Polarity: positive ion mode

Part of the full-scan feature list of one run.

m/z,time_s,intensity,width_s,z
158.959,17,8.1e1,29,-
268.945,42,1.1e2,4,-
669.832,42,9.8e1,4,-
151.031,42,9.0e1,5,-
109.998,43,7.4e2,4,-
223.984,43,3.8e2,4,-
182.958,43,3.7e2,4,-
112.003,43,2.8e2,4,-
111.007,43,2.7e2,5,-
140.960,43,2.1e2,4,-
641.863,43,1.7e2,2,1
225.985,43,1.5e2,4,-
639.873,43,1.5e2,3,-
184.956,43,1.3e2,4,-
382.925,43,1.3e2,3,-
413.876,43,1.3e2,4,-
224.986,43,1.3e2,3,-
114.985,43,1.2e2,5,-
671.825,43,1.1e2,3,-
202.968,43,8.8e1,4,-
299.895,43,8.5e1,3,-
214.911,43,8.5e1,3,-
415.869,43,7.5e1,3,-
231.917,43,7.4e1,4,-
672.816,43,7.2e1,3,-
213.911,43,1.8e2,4,-
254.939,43,1.5e2,4,-
638.867,43,1.5e2,3,-
384.921,43,1.2e2,3,-
128.018,43,1.2e2,4,-
255.934,43,8.8e1,3,-
200.970,44,1.9e2,4,-
183.962,44,1.1e2,4,-
320.861,46,4.7e2,3,-
374.805,47,2.1e2,3,-
694.667,47,1.5e2,3,-
1032.501,47,1.2e2,3,-
948.537,47,1.2e2,3,-
780.626,47,1.1e2,3,-
358.831,47,9.7e1,4,-
459.771,47,7.1e1,3,-
542.718,47,1.4e3,3,-
544.718,47,7.5e2,3,-
460.759,47,4.7e2,3,-
526.745,47,4.1e2,3,-
274.869,47,2.9e2,4,-
442.788,47,2.9e2,3,-
626.685,47,2.4e2,2,-
710.642,47,2.3e2,3,-
528.743,47,2.0e2,4,-
546.721,47,1.9e2,3,-
880.559,47,1.6e2,3,-
962.519,47,1.5e2,3,-
444.789,47,1.5e2,3,-
796.603,47,1.5e2,3,-
862.584,47,1.3e2,3,-
462.759,47,1.0e2,3,-
190.908,47,1.0e2,3,-
696.667,47,9.9e1,3,-
1200.427,47,9.5e1,3,-
1284.398,47,8.5e1,4,-
1040.479,47,8.3e1,3,-
1050.468,47,8.0e1,3,-
1039.501,47,6.8e1,3,-
290.839,48,2.8e3,3,-
206.876,48,1.7e3,2,-
458.758,48,1.0e3,3,-
292.841,48,9.6e2,3,-
122.920,48,9.5e2,3,-
208.881,48,5.7e2,3,-
632.639,48,1.9e2,2,-
718.600,48,1.5e2,4,-
634.638,48,1.2e2,2,-
802.560,48,1.0e2,2,-
376.804,48,8.6e1,2,-
1054.444,48,7.7e1,2,-
868.549,48,7.0e1,2,-
212.844,49,3.6e2,3,-
222.024,49,3.0e2,2,-
175.116,49,1.4e2,2,-
174.891,50,2.3e2,3,-
446.751,50,1.9e2,2,-
484.700,50,1.4e2,2,-
214.839,50,6.9e1,4,-
310.821,50,1.4e2,3,-
305.131,50,1.3e2,2,-
134.043,50,7.4e1,4,-
148.054,51,5.9e2,3,-
130.045,51,4.0e2,4,1
102.052,51,1.2e2,3,-
147.073,52,1.9e2,5,-
455.107,54,4.9e2,3,-
138.050,54,4.2e2,2,1
457.099,54,8.9e1,4,-
293.057,55,6.1e2,2,-
116.066,55,4.3e2,3,-
161.089,55,8.1e1,4,-
543.121,56,5.7e2,3,1
335.057,56,3.4e2,2,-
127.036,56,2.0e2,3,-
343.119,56,1.7e2,2,-
489.183,56,1.2e2,3,-
145.046,56,1.1e2,3,-
476.150,56,1.0e2,4,-
123.053,56,9.5e1,3,-
163.058,56,9.2e1,3,-
514.119,56,8.6e1,3,-
382.072,56,7.7e2,4,-
348.063,56,7.6e2,2,1
383.073,56,5.7e2,4,-
276.114,56,3.1e2,3,-
263.012,56,1.9e2,7,-
738.139,56,1.6e2,4,-
576.087,56,1.0e2,3,-
484.107,56,1.0e2,3,-
558.075,56,8.4e1,4,-
724.180,56,8.3e1,3,1
503.196,57,1.2e2,3,-
396.033,57,9.6e1,4,-
460.196,57,2.9e2,2,-
118.083,58,2.2e2,3,-
859.108,58,7.1e1,5,-
516.992,58,9.9e1,3,-
242.989,65,7.1e1,6,-
118.084,78,1.5e2,5,-
348.065,79,5.3e2,3,1
185.004,81,7.9e1,8,-
150.054,85,8.6e1,5,-
169.010,90,8.8e1,8,-
242.989,91,7.6e1,3,-
438.977,92,1.6e2,6,-
393.977,92,2.2e2,6,-
437.966,92,1.7e2,7,-
139.000,92,1.5e2,8,-
129.016,93,1.4e2,8,-
123.041,107,3.2e2,5,-
322.080,108,2.4e2,3,2
330.056,108,1.3e2,4,1
643.159,108,1.0e2,3,-
182.075,112,5.0e2,5,1
165.050,113,3.8e2,4,-
136.073,113,2.0e2,4,1
307.077,113,1.7e2,4,-
613.148,113,1.1e2,3,1
147.042,113,8.6e1,4,-
346.050,113,1.6e2,4,-
101.021,113,1.2e2,4,-
348.066,117,1.5e2,3,-
132.096,118,4.5e2,4,-
269.104,119,2.4e2,3,1
136.059,119,2.0e2,3,-
133.101,122,9.0e1,3,-
132.093,123,6.4e2,2,-
152.054,123,1.1e2,3,-
133.103,123,7.6e1,5,-
284.096,123,7.4e1,3,-
346.110,127,7.1e1,2,-
349.987,151,1.0e2,2,-
167.087,153,2.5e2,3,-
121.081,153,1.8e2,3,-
131.048,153,9.6e1,3,-
220.114,162,2.3e2,4,-
474.166,176,2.7e2,3,-
158.960,179,9.6e1,60,-
298.094,183,2.7e2,3,-
501.116,184,1.4e2,3,1
157.082,188,9.8e1,3,-
448.189,189,3.6e2,3,-
205.095,191,2.7e2,4,-
188.062,192,7.6e2,2,-
205.093,192,3.9e2,5,-
189.071,192,1.7e2,3,-
561.238,196,1.2e2,3,-
231.166,201,1.1e2,3,-
438.185,215,1.2e2,3,-
581.137,217,4.5e3,3,1
563.131,217,9.3e1,3,-
603.124,217,8.0e1,3,-
580.126,217,7.0e1,5,-
580.136,217,1.1e2,4,-
580.135,229,1.1e2,7,-
351.151,231,8.1e1,3,-
581.135,232,4.9e3,7,1
563.128,232,1.5e2,3,-
1161.280,232,1.4e2,3,1
603.123,232,9.4e1,7,-
634.054,232,8.6e1,3,-
1214.193,232,6.9e1,2,1
245.183,232,1.1e2,3,-
613.135,232,1.1e2,7,-
579.124,232,7.7e1,6,-
1145.288,233,8.9e1,2,-
565.142,233,4.0e3,3,1
612.157,236,2.9e3,3,1
664.064,236,2.1e2,3,-
449.102,236,2.1e2,3,1
665.070,236,1.6e2,3,-
610.147,236,1.5e2,3,-
643.143,236,1.2e2,4,1
633.134,236,8.9e1,3,-
